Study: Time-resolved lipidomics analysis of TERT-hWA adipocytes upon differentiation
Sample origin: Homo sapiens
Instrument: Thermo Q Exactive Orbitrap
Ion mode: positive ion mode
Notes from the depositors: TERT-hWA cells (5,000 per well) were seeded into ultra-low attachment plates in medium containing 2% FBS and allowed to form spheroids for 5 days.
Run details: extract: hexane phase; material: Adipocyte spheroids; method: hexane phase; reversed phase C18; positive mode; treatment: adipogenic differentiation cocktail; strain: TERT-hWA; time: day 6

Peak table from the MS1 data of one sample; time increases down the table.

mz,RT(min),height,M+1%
480.1585,11.20,3.0e4,-
285.1312,11.24,3.1e4,-
757.5390,11.28,9.9e4,54
332.8401,11.28,4.2e4,-
764.6392,11.33,1.1e5,49
541.4027,11.37,1.7e5,-
322.1863,11.37,1.4e5,-
277.2165,11.37,1.3e5,-
715.5493,11.37,1.1e5,60
710.5931,11.37,9.7e4,43
312.2530,11.37,4.5e4,-
299.2583,11.37,3.7e4,-
742.7617,11.37,3.5e4,-
504.3609,11.42,2.3e5,38
548.5050,11.42,1.8e5,37
590.3975,11.42,8.7e4,-
643.4921,11.42,7.0e4,-
376.0603,11.42,6.7e4,-
450.3580,11.42,4.2e4,-
269.0745,11.42,3.6e4,-
731.5217,11.42,3.4e4,-
432.2813,11.42,3.0e4,-
888.7667,11.42,2.9e4,-
358.2508,11.46,2.2e5,-
380.2800,11.46,4.3e4,-
801.6218,11.46,4.1e4,-
544.8935,11.46,3.1e4,-
497.8314,11.46,3.1e4,-
569.4554,11.51,8.0e4,-
517.4619,11.51,6.2e4,-
529.4624,11.51,5.1e4,-
567.4184,11.51,4.3e4,-
300.2536,11.51,3.3e4,-
255.0589,11.55,2.3e5,-
760.5310,11.55,1.7e5,59
639.4967,11.55,1.7e5,-
737.4551,11.55,8.2e4,-
655.4708,11.55,7.6e4,-
767.5820,11.55,5.8e4,-
762.6252,11.55,4.9e4,-
662.5724,11.60,1.2e5,-
546.4892,11.60,7.7e4,-
346.2226,11.60,3.9e4,-
497.2589,11.60,3.1e4,-
799.5277,11.64,1.5e5,-
794.5725,11.64,1.3e5,-
822.6040,11.64,8.1e4,-
666.5324,11.69,5.7e4,-
671.4864,11.69,5.3e4,-
352.1030,11.69,4.0e4,-
820.7782,11.69,3.7e4,-
489.8767,11.69,3.5e4,-
421.8889,11.69,3.1e4,-
265.1801,11.69,2.8e4,-
568.5783,11.73,2.3e5,33
1096.0463,11.73,1.4e5,80
596.6096,11.73,1.0e5,40
703.4715,11.73,5.0e4,-
334.8372,11.73,4.8e4,-
253.2162,11.73,4.3e4,-
276.2172,11.73,4.2e4,-
740.7657,11.73,3.4e4,-
954.7563,11.73,2.8e4,-
610.6251,11.78,2.0e5,42
313.1621,11.78,4.5e4,-
284.1861,11.78,4.1e4,-
280.2121,11.78,4.1e4,-
389.3462,11.78,3.4e4,-
665.5116,11.82,8.9e4,-
712.2348,11.82,8.5e4,-
532.5310,11.82,7.6e4,-
651.4387,11.82,5.9e4,-
675.5184,11.82,4.9e4,-
448.2914,11.82,4.7e4,-
272.9447,11.82,4.0e4,-
429.8438,11.82,4.0e4,-
480.3538,11.82,3.7e4,-
337.2351,11.82,3.2e4,-
371.8850,11.82,3.0e4,-
646.5208,11.87,7.5e4,-
683.4887,11.87,3.9e4,-
286.2743,11.87,3.6e4,-
455.3139,11.87,3.5e4,-
258.2067,11.87,3.4e4,-
780.6353,11.87,3.3e4,-
582.8632,11.87,3.1e4,-
415.1864,11.87,3.0e4,-
787.8417,11.87,2.9e4,-
631.4704,11.91,2.2e5,41
638.5722,11.91,8.5e4,-
574.5183,11.91,7.6e4,-
552.5358,11.91,6.7e4,-
728.6032,11.91,5.6e4,-
252.2172,11.91,4.6e4,-
763.5262,11.91,4.0e4,-
373.1397,11.91,3.7e4,-
259.2056,11.91,3.6e4,-
285.2425,11.91,3.5e4,-
1148.3271,11.95,1.1e5,64
1146.3278,11.95,9.8e4,90
574.4840,11.95,7.2e4,-
402.3584,11.95,3.8e4,-
283.2260,11.95,3.4e4,-
283.1754,11.95,3.3e4,-
422.3847,11.95,3.2e4,-
360.3111,11.95,3.0e4,-
300.2535,11.95,3.0e4,-
284.2222,11.95,3.0e4,-
605.4551,12.00,2.5e5,38
474.4887,12.00,6.2e4,-
742.4353,12.00,5.6e4,-
754.6202,12.00,5.1e4,-
269.1363,12.00,4.4e4,-
432.2811,12.00,3.7e4,-
381.3411,12.00,3.1e4,-
717.3876,12.04,2.5e5,46
374.0633,12.04,2.0e5,-
563.4654,12.04,1.4e5,-
378.3582,12.04,4.2e4,-
385.2351,12.04,3.5e4,-
715.4730,12.09,1.9e5,54
737.4543,12.09,5.0e4,-
368.2646,12.09,3.3e4,-
258.1704,12.09,3.2e4,-
636.5572,12.13,9.9e4,-
293.1733,12.13,3.8e4,-
326.3421,12.13,2.9e4,-
641.5125,12.18,1.2e5,43
534.4893,12.18,1.2e5,37
555.4182,12.18,7.4e4,-
562.5203,12.18,6.6e4,-
489.3950,12.18,6.5e4,-
285.1312,12.18,3.5e4,-
513.3715,12.18,3.4e4,-
408.2305,12.22,8.8e4,-
549.4312,12.22,4.4e4,-
409.2721,12.22,4.4e4,-
261.1311,12.22,2.9e4,-
906.8271,12.27,3.8e4,-
544.4757,12.27,3.8e4,-
352.1031,12.27,3.5e4,-
400.2335,12.27,3.5e4,-
342.3005,12.27,2.9e4,-
551.3895,12.31,6.7e4,-
574.5412,12.31,5.9e4,-
434.7810,12.31,3.5e4,-
694.5624,12.35,2.3e5,45
553.4604,12.35,1.5e5,-
545.4576,12.35,1.4e5,-
251.1277,12.35,4.2e4,-
301.1620,12.35,3.4e4,-
359.2051,12.40,1.2e5,-
797.5127,12.40,6.4e4,-
792.5569,12.40,5.3e4,-
272.9446,12.40,3.9e4,-
269.0745,12.40,3.6e4,-
567.8923,12.40,3.5e4,-
284.9936,12.40,3.4e4,-
303.2898,12.40,2.8e4,-
260.1496,12.40,2.7e4,-
319.2846,12.44,2.8e4,-
652.5521,12.49,2.0e5,49
657.5080,12.49,1.6e5,-
658.5109,12.49,1.2e5,26
680.5826,12.49,7.0e4,-
606.7873,12.49,4.4e4,-
332.2064,12.49,3.9e4,-
313.2355,12.49,3.2e4,-
311.1470,12.49,3.1e4,-
551.5520,12.53,6.2e4,-
626.5358,12.58,6.6e4,-
329.2301,12.58,4.5e4,-
267.1578,12.58,4.4e4,-
591.4012,12.58,3.7e4,-
480.1581,12.58,3.2e4,-
289.1413,12.58,2.8e4,-
678.5278,12.62,1.7e5,-
299.2580,12.62,1.4e5,-
792.6710,12.62,1.2e5,40
785.5698,12.62,1.2e5,49
406.2805,12.62,1.1e5,-
620.5617,12.62,1.0e5,-
346.3330,12.62,9.3e4,-
588.5581,12.62,9.1e4,-
625.5075,12.62,8.6e4,-
654.5451,12.62,8.4e4,-
631.4920,12.62,6.5e4,-
259.1232,12.62,3.6e4,-
964.7852,12.62,3.6e4,-
326.2687,12.62,3.3e4,-
529.4623,12.66,2.3e5,-
766.6550,12.66,1.6e5,52
597.4863,12.66,1.3e5,47
566.5517,12.66,1.0e5,-
733.5382,12.66,9.9e4,46
829.6533,12.66,6.2e4,-
429.2614,12.66,4.4e4,-
276.2172,12.66,3.9e4,-
283.1510,12.66,3.6e4,-
759.5562,12.71,1.7e5,41
